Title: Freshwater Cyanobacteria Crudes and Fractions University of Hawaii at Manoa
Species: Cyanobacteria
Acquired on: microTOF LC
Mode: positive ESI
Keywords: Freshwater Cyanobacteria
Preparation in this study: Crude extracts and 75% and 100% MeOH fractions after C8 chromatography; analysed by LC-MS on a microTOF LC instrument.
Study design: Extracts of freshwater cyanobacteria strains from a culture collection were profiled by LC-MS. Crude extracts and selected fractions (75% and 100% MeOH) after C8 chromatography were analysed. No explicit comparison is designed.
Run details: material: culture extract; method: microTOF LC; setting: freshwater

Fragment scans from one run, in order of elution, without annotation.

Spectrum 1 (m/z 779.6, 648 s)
mz,intensity
167.1,7
182.1,6
243.1,9
280.2,8
287.1,7
313.3,6
348.2,7
375.4,9
451.4,6
477.3,7
495.3,6
495.4,10
496.3,6
497.3,6
498.3,6
514.4,9
524.3,10
531.5,8
563.3,8
572.8,6
584.4,7
593.3,9
699.3,9
734.5,9
758.0,6
772.3,9
777.5,7
779.6,100

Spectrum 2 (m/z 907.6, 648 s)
mz,intensity
361.2,23
403.3,23
513.3,25
533.2,25
537.2,43
542.3,25
549.3,36
569.3,29
579.4,27
583.4,25
596.3,24
599.2,25
609.2,23
610.3,40
611.2,24
625.3,22
629.3,29
790.3,25
837.5,100
838.5,31
839.5,49
840.5,33
854.5,39
904.6,27
904.8,29
905.5,44
905.7,37
907.6,27

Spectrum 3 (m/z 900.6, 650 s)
mz,intensity
456.3,20
531.3,51
532.2,21
533.3,19
558.1,18
559.3,40
562.3,21
591.3,100
592.3,50
594.3,16
625.3,49
626.3,16
667.8,18
707.8,24
732.8,21
852.5,25
869.6,36
870.6,20
873.6,18
873.9,19
875.6,19
884.6,23
885.2,19
887.0,24
897.8,18
898.8,22
900.3,23
900.9,19

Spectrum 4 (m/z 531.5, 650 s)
mz,intensity
54.9,9
319.0,8
325.3,19
349.5,7
359.8,8
363.0,6
368.1,13
397.2,4
423.3,11
446.4,10
458.4,10
469.4,11
486.7,7
489.1,8
528.5,6
529.4,18
531.2,16
531.4,77
531.5,100

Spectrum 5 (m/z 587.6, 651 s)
mz,intensity
51.1,1
169.1,1
254.3,2
303.2,3
306.2,2
310.8,1
311.0,1
316.9,1
322.5,4
348.2,3
365.3,4
419.1,2
429.4,4
437.0,2
473.0,1
513.4,2
527.4,4
531.4,3
543.5,2
549.1,2
570.4,2
571.4,2
582.6,2
583.5,3
584.5,3
585.0,1
585.5,3
587.6,100

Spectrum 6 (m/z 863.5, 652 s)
mz,intensity
214.2,7
271.0,6
307.1,6
313.2,8
325.2,11
329.0,11
417.2,6
428.4,6
482.3,6
509.2,6
568.2,6
581.3,8
583.3,52
584.3,17
607.3,14
642.5,6
648.5,6
650.7,8
671.9,7
738.8,7
753.6,12
754.6,6
788.5,6
829.5,7
859.7,6
861.6,8
863.2,6
863.5,100

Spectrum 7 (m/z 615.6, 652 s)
mz,intensity
269.0,14
281.9,14
282.3,11
307.2,8
321.2,8
370.3,5
371.1,5
389.3,14
432.2,7
442.3,7
469.3,5
479.3,8
491.3,11
501.5,7
515.4,13
548.9,11
557.5,9
571.4,6
571.5,6
573.0,9
580.4,8
611.4,7
612.4,9
612.6,8
612.7,19
613.4,8
613.5,5
615.6,100

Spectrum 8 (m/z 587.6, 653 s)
mz,intensity
242.2,2
261.7,3
265.1,3
295.2,3
305.2,2
308.2,3
320.3,2
351.4,2
385.3,3
445.4,2
474.3,4
492.3,2
513.5,2
526.9,3
528.4,2
529.4,3
543.5,2
548.6,2
553.4,2
571.4,2
574.0,4
583.9,3
584.4,3
584.6,2
585.2,2
585.6,2
587.2,3
587.6,100

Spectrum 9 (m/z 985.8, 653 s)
mz,intensity
355.1,4
419.3,3
444.1,4
469.4,4
470.0,6
485.2,4
552.5,4
565.3,4
608.3,4
664.4,5
727.6,4
729.5,4
735.6,13
736.6,7
737.5,5
799.6,4
830.1,4
851.9,4
884.5,4
898.0,6
915.5,4
971.3,4
981.9,4
983.6,4
983.7,4
983.9,5
985.8,100
986.0,4

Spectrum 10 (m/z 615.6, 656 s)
mz,intensity
267.1,7
283.3,6
286.2,10
302.3,9
337.1,8
337.2,9
361.2,5
387.2,8
461.0,9
469.3,8
473.3,10
484.1,6
501.4,12
515.3,13
552.6,5
556.5,9
557.4,7
564.6,6
569.5,13
581.7,13
609.3,7
612.4,5
612.7,6
613.4,8
613.5,16
613.7,8
615.5,15
615.6,100

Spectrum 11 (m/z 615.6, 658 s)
mz,intensity
173.0,17
305.2,16
306.2,14
308.3,19
312.3,9
313.2,13
318.2,12
330.3,14
336.3,12
340.7,19
346.3,9
347.2,13
361.1,15
389.3,10
462.4,8
473.3,16
505.5,8
556.5,15
570.5,10
573.4,11
597.4,12
599.5,11
601.4,14
604.6,25
612.4,18
613.5,13
613.5,17
615.6,100

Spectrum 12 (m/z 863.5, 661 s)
mz,intensity
199.0,6
271.0,13
289.0,12
301.2,5
325.2,5
329.0,10
332.2,7
366.2,6
438.2,5
521.3,6
523.3,6
557.5,4
566.2,6
583.3,56
584.3,14
607.3,23
608.3,17
729.4,5
782.3,8
795.5,5
799.2,7
800.8,8
817.1,5
835.6,8
842.6,6
859.8,5
861.6,11
863.5,100

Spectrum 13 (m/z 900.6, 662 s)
mz,intensity
335.2,12
363.2,11
477.4,12
513.2,17
532.3,13
533.3,12
538.3,13
544.1,11
559.2,20
562.3,13
583.3,15
587.5,11
590.3,17
591.3,100
593.3,26
615.5,15
621.3,11
624.2,12
771.0,15
813.7,11
837.5,13
869.6,28
870.6,18
896.9,11
897.8,20
898.8,15
900.7,11
900.9,15

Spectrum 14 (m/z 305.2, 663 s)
mz,intensity
213.2,6
276.2,12
304.9,4
305.1,3
305.2,100

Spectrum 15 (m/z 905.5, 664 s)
mz,intensity
46.9,30
429.4,28
479.2,27
503.2,34
532.2,31
537.3,39
541.3,29
555.2,33
573.8,29
591.3,46
592.3,78
593.3,34
597.2,50
609.2,100
610.2,37
625.3,76
626.3,42
628.3,39
651.4,30
716.6,32
835.6,29
837.5,78
838.5,83
871.9,48
901.3,31
901.9,35
903.6,67
903.8,62

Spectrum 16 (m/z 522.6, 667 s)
mz,intensity
88.3,6
226.2,9
237.1,14
260.1,13
292.3,16
296.3,16
300.8,15
334.2,20
339.7,7
352.1,6
415.0,20
424.3,19
455.3,14
460.4,6
462.3,17
465.5,6
466.1,8
501.4,13
515.5,5
518.2,7
518.4,10
519.3,9
519.4,29
520.4,13
520.6,14
522.6,100

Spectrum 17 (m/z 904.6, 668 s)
mz,intensity
375.2,20
430.3,20
521.3,22
537.3,22
560.3,30
566.3,22
583.3,22
591.3,70
592.3,43
593.3,25
609.2,52
617.3,24
625.3,33
626.3,30
627.3,32
629.3,25
630.2,21
714.5,22
825.5,23
837.5,100
838.5,52
839.5,28
869.6,31
877.4,22
885.6,26
886.6,21
891.4,23
900.9,23

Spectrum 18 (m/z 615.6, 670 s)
mz,intensity
150.1,13
215.7,12
251.0,5
300.2,7
325.2,8
339.3,9
427.3,10
458.3,4
462.3,9
463.3,8
500.3,13
537.3,11
538.5,9
543.5,7
547.4,7
578.1,6
597.5,5
598.3,7
606.9,10
612.4,10
612.6,14
612.9,11
613.2,7
613.5,32
613.9,10
615.3,8
615.6,100
616.0,5

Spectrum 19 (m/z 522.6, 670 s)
mz,intensity
136.1,8
209.1,25
238.7,9
287.2,12
298.4,17
301.1,6
319.3,11
387.3,10
413.3,14
435.0,10
435.3,9
442.4,11
443.4,13
444.8,21
461.3,8
503.3,20
504.3,12
504.4,12
518.4,17
519.4,16
519.6,8
520.4,14
522.3,6
522.6,100

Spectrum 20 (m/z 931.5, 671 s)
mz,intensity
445.4,11
446.2,14
452.3,11
465.2,11
507.3,11
509.0,20
537.3,14
547.3,14
570.3,13
573.2,12
583.3,15
607.3,14
608.3,12
636.3,12
651.2,22
743.8,16
779.9,15
799.6,21
863.5,100
864.5,17
881.6,18
890.1,19
918.4,19
922.7,21
927.8,24
928.7,18
929.7,26
931.5,25

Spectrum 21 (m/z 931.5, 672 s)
mz,intensity
177.1,16
276.0,13
345.0,27
349.2,14
371.2,11
405.3,11
414.1,11
458.8,18
478.6,15
536.2,12
566.3,12
584.2,11
605.4,14
607.2,20
609.4,12
618.2,12
634.2,13
657.3,14
829.8,12
863.5,100
864.5,64
865.5,64
917.4,12
927.7,16
927.9,28
928.6,31
928.8,12
929.6,13

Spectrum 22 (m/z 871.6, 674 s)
mz,intensity
53.2,16
317.3,16
421.3,13
503.3,15
533.3,34
534.3,13
570.2,19
579.3,17
587.5,20
589.4,13
593.3,100
595.3,23
596.3,18
597.3,19
614.5,15
644.8,15
760.4,14
779.5,14
803.3,16
816.6,15
867.5,22
867.8,23
868.1,15
868.6,24
869.7,23
871.3,18
871.6,64
871.8,21

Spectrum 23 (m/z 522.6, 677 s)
mz,intensity
223.1,9
324.8,7
347.2,12
367.8,8
384.3,10
395.1,9
413.3,8
419.3,11
429.3,7
455.3,6
456.2,3
458.4,5
459.2,4
460.3,5
463.3,9
473.3,5
473.4,4
486.4,4
501.4,13
503.2,3
518.3,3
519.2,7
519.4,5
520.1,3
520.4,8
521.0,8
522.4,3
522.6,100

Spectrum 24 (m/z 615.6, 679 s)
mz,intensity
259.1,30
291.2,25
295.2,18
305.2,16
307.7,11
308.1,15
312.3,23
321.2,24
326.1,12
327.2,11
331.2,9
349.3,19
417.2,15
417.3,11
429.3,20
441.3,13
447.2,9
461.3,13
486.9,11
507.4,23
539.6,14
571.5,22
577.3,20
583.4,13
612.4,16
613.4,17
613.5,60
615.6,100

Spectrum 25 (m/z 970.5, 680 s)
mz,intensity
215.0,16
271.0,16
386.2,17
506.2,23
573.2,15
583.3,15
587.9,18
679.4,18
681.1,22
762.1,16
837.5,23
863.5,100
864.5,42
865.5,24
868.1,14
873.6,22
885.5,16
886.5,15
893.1,14
923.4,17
949.1,15
966.7,14
966.9,21
967.0,22
967.3,20
967.8,19
970.3,17
970.5,29

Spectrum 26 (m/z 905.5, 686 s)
mz,intensity
547.2,17
576.3,18
581.3,20
583.3,22
585.4,18
591.3,21
592.3,49
593.3,27
626.3,20
627.3,18
637.2,18
660.0,16
660.3,20
661.3,22
712.2,20
755.4,18
823.9,16
837.5,100
838.5,17
839.5,23
840.1,19
879.6,16
880.6,17
886.6,16
902.2,16
902.9,19
903.6,59
905.5,28

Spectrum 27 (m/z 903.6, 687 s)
mz,intensity
329.2,18
437.8,18
467.1,19
531.2,46
532.3,29
538.3,19
540.2,18
547.2,20
559.2,25
560.2,23
567.2,19
583.3,27
591.3,52
592.3,52
593.3,26
615.5,24
627.2,21
661.3,35
741.7,21
772.4,18
837.5,100
838.5,41
860.8,21
866.1,20
869.6,18
886.6,20
901.8,19
903.6,25

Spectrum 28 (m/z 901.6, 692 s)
mz,intensity
162.7,17
387.1,18
460.2,27
503.3,26
504.3,31
531.3,51
535.9,30
559.2,26
583.3,19
591.3,76
592.3,49
615.5,20
615.9,18
623.3,20
823.5,19
824.5,26
827.9,20
837.5,65
851.5,21
852.5,26
870.6,22
883.6,46
884.5,29
897.3,18
898.3,19
899.7,21
899.7,29
901.6,100

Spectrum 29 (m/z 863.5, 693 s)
mz,intensity
271.0,4
272.0,3
287.0,3
319.2,2
325.2,6
329.0,6
330.0,2
333.2,2
343.2,2
347.1,3
438.3,3
468.3,3
474.2,2
505.3,4
537.4,2
577.7,3
582.2,2
583.3,21
584.3,8
607.3,12
608.3,4
609.3,2
610.5,2
853.5,2
860.3,3
861.6,3
863.5,100
863.7,4

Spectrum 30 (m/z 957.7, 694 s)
mz,intensity
191.1,30
403.3,22
516.2,23
520.3,26
536.2,20
574.3,30
601.3,36
608.3,31
617.2,25
629.3,22
661.4,80
662.4,53
678.4,50
679.4,100
680.4,22
699.5,25
785.6,20
821.7,20
851.4,27
851.9,20
882.9,23
899.0,21
904.0,25
939.7,53
953.6,40
955.8,20
956.0,26
957.7,53

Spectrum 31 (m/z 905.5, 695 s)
mz,intensity
203.1,19
327.2,25
503.3,23
519.3,19
565.3,29
583.2,25
601.2,19
609.3,19
625.3,44
627.2,35
628.3,31
629.2,27
630.2,26
650.2,20
701.5,25
749.1,23
749.8,19
780.9,20
837.5,48
838.5,28
839.5,23
847.8,19
862.3,21
899.1,23
901.6,41
902.6,38
903.6,41
905.6,100

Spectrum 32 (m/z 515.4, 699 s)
mz,intensity
123.6,20
283.2,55
286.1,29
295.2,69
337.8,22
425.0,57
439.3,37
455.3,49
459.4,39
472.0,14
475.0,20
490.9,18
491.1,16
491.2,14
500.5,49
510.6,18
511.4,22
513.0,16
513.4,100
515.4,71

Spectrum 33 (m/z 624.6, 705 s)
mz,intensity
249.0,19
266.0,11
268.0,15
299.0,10
310.0,14
311.3,13
337.2,15
340.4,30
341.4,10
345.2,11
372.3,18
379.2,14
412.0,11
414.0,13
416.0,11
451.2,12
458.0,15
478.0,13
498.5,11
540.0,11
547.4,11
578.4,10
621.5,13
622.0,100
622.4,13
623.0,19
624.4,13
624.6,23

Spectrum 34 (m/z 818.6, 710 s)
mz,intensity
184.8,14
187.1,13
229.1,13
287.2,15
321.2,12
423.2,11
455.5,10
465.2,16
485.9,18
492.4,11
495.2,14
496.3,11
504.3,14
522.3,19
537.3,73
538.3,20
589.5,14
641.5,10
652.5,11
687.2,13
721.0,12
805.6,11
814.8,12
815.1,21
815.3,15
815.6,100
816.1,11
816.6,94

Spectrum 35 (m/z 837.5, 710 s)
mz,intensity
421.3,18
465.3,12
537.2,17
557.2,12
565.2,13
581.2,37
583.3,14
594.8,15
659.6,13
672.3,15
681.5,20
682.4,12
686.2,15
688.5,15
689.0,14
696.5,22
794.5,13
799.6,14
816.6,19
819.0,25
833.7,15
833.9,18
834.3,13
835.0,17
835.7,15
835.9,14
837.5,100
837.7,20

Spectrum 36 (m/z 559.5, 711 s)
mz,intensity
141.8,15
205.0,14
237.0,6
259.1,11
277.0,7
291.2,9
299.2,6
308.9,5
342.3,9
349.7,11
358.4,14
381.0,13
403.7,6
405.2,8
455.3,11
455.7,6
457.2,9
461.4,8
495.8,9
501.4,17
513.4,7
543.5,8
556.7,6
557.2,9
557.3,8
557.4,22
559.4,14
559.5,100

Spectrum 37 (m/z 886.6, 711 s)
mz,intensity
151.1,33
331.2,29
335.2,33
461.2,27
467.2,30
479.3,30
505.2,34
557.8,40
576.3,63
591.3,76
592.3,100
608.3,34
609.3,67
610.3,42
611.3,44
636.4,32
651.4,36
727.2,27
745.9,35
765.6,31
810.5,34
834.1,34
849.8,31
869.6,33
871.6,31
882.2,41
883.7,58
884.2,40

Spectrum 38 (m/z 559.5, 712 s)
mz,intensity
138.9,16
150.2,8
174.8,10
235.1,13
249.2,7
267.3,16
281.3,11
298.2,8
305.2,20
337.1,10
352.3,17
355.2,13
403.3,8
410.2,7
415.3,11
437.3,9
455.2,11
456.3,15
475.3,10
499.4,16
513.3,12
513.5,10
541.3,11
543.3,7
555.3,7
555.4,7
557.4,26
559.5,100

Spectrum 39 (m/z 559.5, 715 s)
mz,intensity
207.3,3
217.2,3
262.2,6
263.1,5
266.0,8
274.9,6
307.2,9
327.2,6
381.0,2
381.3,4
385.2,5
433.3,6
445.3,3
449.9,2
450.3,4
471.3,3
493.4,10
498.0,4
502.3,3
504.4,5
512.9,7
513.4,2
555.6,3
556.4,4
557.4,6
557.5,5
559.4,9
559.5,100

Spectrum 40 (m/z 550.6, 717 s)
mz,intensity
266.2,9
270.3,9
288.3,13
301.0,16
302.1,21
305.0,14
306.2,16
323.1,15
337.1,14
361.0,14
371.3,14
377.3,14
393.2,14
403.3,16
408.9,10
441.3,16
441.9,10
465.4,10
475.3,10
502.3,16
504.3,16
529.9,12
547.3,12
547.5,11
548.3,19
548.6,12
550.5,15
550.6,100

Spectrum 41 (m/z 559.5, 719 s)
mz,intensity
203.1,8
217.1,9
235.0,3
240.9,4
249.0,16
275.1,6
304.8,4
305.2,7
329.2,7
386.2,14
388.0,6
393.7,16
399.2,10
453.0,6
454.1,7
455.3,7
457.3,15
473.4,7
509.5,9
513.4,8
515.3,8
515.4,7
541.0,4
557.3,4
557.4,8
559.3,10
559.4,24
559.5,100

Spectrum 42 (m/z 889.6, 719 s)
mz,intensity
240.2,20
283.2,16
461.2,14
498.2,15
531.2,18
552.3,26
591.3,19
592.3,31
608.3,22
609.3,29
610.3,16
611.3,100
612.3,21
613.3,22
642.4,14
690.7,19
761.8,16
779.5,17
786.2,20
795.2,15
824.5,14
853.6,15
856.9,20
868.0,23
878.2,20
887.3,14
887.6,39
889.6,35

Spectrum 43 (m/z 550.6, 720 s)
mz,intensity
68.6,6
85.6,11
217.1,8
224.9,11
238.0,7
298.3,7
300.9,10
326.2,6
337.1,10
340.2,9
391.3,7
399.2,14
422.2,10
441.3,16
451.8,8
475.3,10
487.3,7
521.2,10
529.4,9
545.4,11
547.3,19
547.4,7
547.5,18
548.0,8
548.4,10
548.6,20
550.2,8
550.6,100

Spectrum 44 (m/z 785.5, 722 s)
mz,intensity
193.1,24
195.0,83
251.2,23
399.3,16
433.9,20
437.2,26
441.2,17
476.9,18
563.5,18
575.5,57
612.5,27
613.5,50
614.5,25
615.5,30
628.3,19
630.5,17
661.3,21
682.7,18
726.5,22
749.5,18
767.2,30
769.5,24
770.5,29
781.9,31
782.4,18
782.7,19
783.5,35
785.5,100

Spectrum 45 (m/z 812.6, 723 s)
mz,intensity
184.1,16
199.0,9
249.0,11
311.3,14
313.3,9
329.0,8
438.2,9
459.3,8
482.3,9
511.2,8
518.0,12
520.3,11
527.4,9
554.5,9
555.2,16
583.3,12
584.3,10
585.4,9
589.5,100
590.5,20
616.4,12
623.5,12
647.8,11
681.8,9
809.5,26
809.8,10
810.5,16
812.5,26

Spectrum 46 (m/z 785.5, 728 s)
mz,intensity
184.1,21
195.0,59
196.0,23
199.0,26
241.2,23
319.2,20
415.2,25
438.8,18
511.2,19
535.2,22
547.8,19
571.5,27
574.5,18
576.5,25
595.5,21
611.5,50
613.5,100
614.5,32
615.5,33
633.5,22
646.5,24
739.4,22
767.5,65
768.5,21
769.5,40
781.5,21
781.8,20
785.5,39

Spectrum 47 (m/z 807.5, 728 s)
mz,intensity
199.0,28
217.0,11
231.2,15
286.2,13
313.3,17
339.3,17
415.2,12
423.4,17
437.2,23
438.2,11
454.7,17
506.2,12
511.3,15
537.5,12
539.4,11
553.3,12
600.2,11
624.7,16
632.5,13
669.2,11
679.3,18
680.7,12
689.8,13
693.7,15
736.3,12
802.0,12
805.5,12
807.5,100

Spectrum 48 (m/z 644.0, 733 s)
mz,intensity
225.1,29
321.1,28
334.7,31
344.9,42
372.2,28
385.1,30
425.9,35
448.5,28
465.9,31
474.8,29
478.5,34
489.8,36
506.4,32
509.1,32
516.2,38
524.2,27
525.4,30
535.5,29
538.8,31
543.3,27
550.8,49
554.8,29
555.2,28
557.2,44
591.1,31
619.5,28
640.7,34
644.0,100

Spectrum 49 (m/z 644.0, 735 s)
mz,intensity
214.9,19
217.9,19
392.8,19
423.3,21
436.1,24
441.4,23
443.0,22
465.6,22
472.7,21
486.8,19
490.0,22
491.1,20
506.0,22
512.8,20
516.5,22
518.8,34
519.7,19
526.1,26
532.8,21
539.5,23
545.5,25
556.3,22
561.8,19
578.1,20
579.9,24
638.1,19
641.7,19
644.0,100

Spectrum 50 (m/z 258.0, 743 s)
mz,intensity
164.9,5
173.9,17
180.9,10
193.0,6
198.4,12
198.9,79
200.9,19
208.4,12
208.9,16
209.9,11
214.8,4
214.9,13
216.9,19
217.9,10
232.8,3
232.9,12
234.8,7
235.0,100
235.9,10
237.0,13
239.0,3
246.0,9
248.8,8
253.0,17
254.0,4
254.9,10
255.0,13
256.2,5

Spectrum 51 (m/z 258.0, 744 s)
mz,intensity
154.9,11
156.0,6
176.9,10
180.9,12
181.9,13
194.9,10
198.9,57
199.9,21
200.9,10
208.9,14
210.4,15
210.9,8
214.9,15
215.7,5
216.9,68
217.9,20
226.9,16
235.0,100
235.1,6
236.0,13
237.0,30
248.8,7
250.8,12
250.9,12
253.0,24
253.7,6
253.9,12
258.2,12
